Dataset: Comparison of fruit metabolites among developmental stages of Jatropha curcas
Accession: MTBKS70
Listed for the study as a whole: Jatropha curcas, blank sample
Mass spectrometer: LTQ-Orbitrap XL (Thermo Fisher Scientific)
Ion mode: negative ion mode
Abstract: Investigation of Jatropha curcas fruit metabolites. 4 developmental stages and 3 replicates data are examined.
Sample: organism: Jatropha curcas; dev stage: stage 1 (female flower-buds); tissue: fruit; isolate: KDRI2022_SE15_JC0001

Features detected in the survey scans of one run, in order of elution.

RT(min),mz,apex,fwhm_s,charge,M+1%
6.33,167.056,2.4e5,15,-,-
6.33,1363.474,1.9e5,7,1,50
6.33,615.139,1.7e5,13,-,-
6.33,354.140,1.5e5,8,-,-
6.33,853.209,1.4e5,10,1,28
6.33,731.173,1.4e5,10,-,-
6.35,225.025,1.2e6,10,-,-
6.35,193.035,6.6e5,40,-,-
6.35,301.077,5.8e5,8,-,-
6.35,679.215,5.5e5,13,1,30
6.35,373.098,4.5e5,10,-,-
6.35,449.151,4.1e5,7,-,-
6.35,338.109,3.5e5,7,-,-
6.35,506.119,2.8e5,13,2,62
6.35,401.093,2.2e5,10,-,-
6.35,310.078,2.1e5,7,-,-
6.35,549.130,1.5e5,7,-,-
6.38,429.147,7.7e5,7,-,-
6.38,447.135,6.4e5,17,1,13
6.38,518.166,5.3e5,17,1,22
6.38,443.126,5.3e5,7,-,-
6.38,419.140,4.4e5,7,-,-
6.38,593.156,3.7e5,8,1,25
6.38,456.172,3.6e5,7,-,-
6.38,279.053,2.8e5,7,-,-
6.38,233.007,2.3e5,8,-,-
6.38,356.119,2.0e5,8,-,-
6.38,491.161,1.8e5,7,-,-
6.38,595.172,1.4e5,7,-,-
6.41,221.030,9.0e5,19,1,7
6.41,579.177,9.0e5,27,1,21
6.41,639.198,7.0e5,10,1,27
6.41,801.251,5.3e5,8,1,35
6.41,289.069,5.1e5,8,-,-
6.41,565.161,3.6e5,10,-,-
6.41,253.093,3.4e5,10,-,-
6.41,357.067,3.2e5,12,-,-
6.41,1021.332,2.4e5,8,1,47
6.41,602.202,2.2e5,7,-,-
6.41,631.185,2.0e5,9,-,-
